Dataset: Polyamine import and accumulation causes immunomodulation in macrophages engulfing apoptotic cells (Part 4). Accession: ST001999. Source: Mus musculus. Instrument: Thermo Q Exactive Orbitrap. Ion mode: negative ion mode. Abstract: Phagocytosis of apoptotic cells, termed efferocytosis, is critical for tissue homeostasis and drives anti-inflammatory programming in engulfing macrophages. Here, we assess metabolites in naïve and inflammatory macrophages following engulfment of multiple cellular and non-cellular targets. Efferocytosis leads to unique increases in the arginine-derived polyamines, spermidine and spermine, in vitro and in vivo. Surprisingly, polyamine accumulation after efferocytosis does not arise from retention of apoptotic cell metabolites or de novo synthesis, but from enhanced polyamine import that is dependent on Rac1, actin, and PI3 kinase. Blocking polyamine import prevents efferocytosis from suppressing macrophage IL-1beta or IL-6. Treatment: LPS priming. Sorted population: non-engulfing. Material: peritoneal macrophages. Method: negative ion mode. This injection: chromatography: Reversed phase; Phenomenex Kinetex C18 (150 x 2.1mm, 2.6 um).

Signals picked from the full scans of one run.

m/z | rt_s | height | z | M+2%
135.066 | 12 | 6.0e3 | - | -
284.990 | 12 | 5.8e3 | - | -
118.991 | 12 | 5.5e3 | - | -
92.926 | 13 | 7.6e3 | - | -
117.931 | 13 | 6.7e3 | - | -
187.061 | 13 | 5.6e3 | - | -
106.048 | 13 | 5.6e3 | - | -
189.974 | 13 | 5.2e3 | - | -
154.935 | 13 | 4.6e3 | - | -
112.980 | 14 | 1.3e4 | - | -
134.071 | 14 | 5.3e3 | - | -
126.995 | 14 | 4.9e3 | - | -
101.042 | 14 | 4.6e3 | - | -
143.006 | 15 | 5.4e3 | - | -
138.038 | 15 | 5.1e3 | - | -
145.050 | 16 | 2.1e4 | - | -
240.870 | 16 | 5.8e3 | - | -
96.976 | 16 | 2.2e4 | - | -
184.097 | 16 | 7.6e3 | - | -
109.984 | 16 | 7.4e3 | - | -
156.004 | 16 | 6.2e3 | - | -
150.998 | 16 | 6.2e3 | - | -
173.046 | 16 | 5.9e3 | - | -
154.995 | 16 | 5.9e3 | - | -
177.040 | 16 | 5.8e3 | - | -
239.077 | 16 | 5.8e3 | - | -
142.040 | 16 | 5.6e3 | - | -
111.027 | 16 | 5.4e3 | - | -
220.913 | 16 | 5.3e3 | - | -
138.018 | 17 | 1.3e4 | - | -
154.989 | 17 | 5.9e3 | - | -
190.964 | 17 | 4.9e3 | - | -
155.106 | 18 | 5.4e3 | - | -
112.022 | 18 | 6.0e3 | - | -
136.898 | 19 | 4.8e3 | - | -
155.943 | 19 | 6.4e3 | - | -
186.076 | 19 | 5.7e3 | - | -
126.066 | 19 | 5.1e3 | - | -
135.066 | 20 | 3.9e3 | - | -
186.953 | 20 | 5.5e3 | - | -
238.953 | 21 | 7.7e3 | - | -
106.048 | 21 | 5.6e3 | - | -
129.004 | 21 | 4.5e3 | - | -
155.081 | 21 | 5.5e3 | - | -
124.998 | 22 | 7.0e3 | - | -
111.038 | 22 | 5.7e3 | - | -
242.943 | 22 | 5.4e3 | - | -
194.056 | 22 | 5.3e3 | - | -
213.185 | 22 | 5.3e3 | - | -
92.010 | 22 | 4.8e3 | - | -
145.050 | 23 | 2.0e4 | - | -
96.976 | 23 | 2.0e4 | - | -
109.985 | 23 | 7.6e3 | - | -
139.039 | 23 | 7.3e3 | - | -
217.853 | 23 | 6.2e3 | - | -
70.011 | 23 | 6.2e3 | - | -
133.922 | 23 | 5.7e3 | - | -
173.056 | 23 | 5.4e3 | - | -
129.065 | 23 | 5.1e3 | - | -
157.920 | 23 | 4.7e3 | - | -
66.016 | 23 | 4.6e3 | - | -
196.868 | 23 | 4.6e3 | - | -
94.976 | 23 | 4.4e3 | - | -
168.972 | 23 | 7.6e3 | - | -
136.931 | 23 | 6.0e3 | - | -
140.001 | 23 | 5.0e3 | - | -
138.018 | 24 | 1.3e4 | - | -
116.985 | 24 | 6.7e3 | - | -
164.926 | 24 | 6.1e3 | - | -
145.069 | 24 | 4.6e3 | - | -
144.991 | 24 | 4.5e3 | - | -
164.963 | 25 | 7.7e3 | - | -
223.019 | 25 | 6.6e3 | - | -
284.990 | 25 | 6.3e3 | - | -
221.957 | 25 | 6.1e3 | - | -
132.019 | 25 | 5.7e3 | - | -
157.011 | 25 | 4.8e3 | - | -
248.960 | 26 | 8.1e3 | - | -
112.988 | 26 | 7.6e3 | - | -
154.974 | 26 | 5.9e3 | - | -
173.117 | 26 | 5.8e3 | - | -
200.910 | 26 | 5.6e3 | - | -
213.149 | 26 | 5.1e3 | - | -
131.000 | 26 | 4.9e3 | - | -
155.106 | 26 | 4.7e3 | - | -
189.974 | 27 | 5.3e3 | - | -
177.077 | 27 | 4.9e3 | - | -
154.989 | 27 | 7.0e3 | - | -
199.097 | 27 | 4.9e3 | - | -
138.018 | 29 | 1.7e4 | - | -
142.061 | 29 | 8.1e3 | - | -
161.912 | 30 | 2.5e4 | - | -
373.979 | 30 | 3.6e4 | - | -
118.941 | 30 | 2.1e4 | - | -
374.978 | 30 | 1.4e4 | - | -
365.987 | 31 | 1.4e5 | - | -
692.016 | 31 | 9.1e4 | - | -
464.973 | 31 | 5.8e4 | - | -
716.995 | 31 | 5.5e4 | - | -
299.008 | 31 | 4.8e4 | - | -
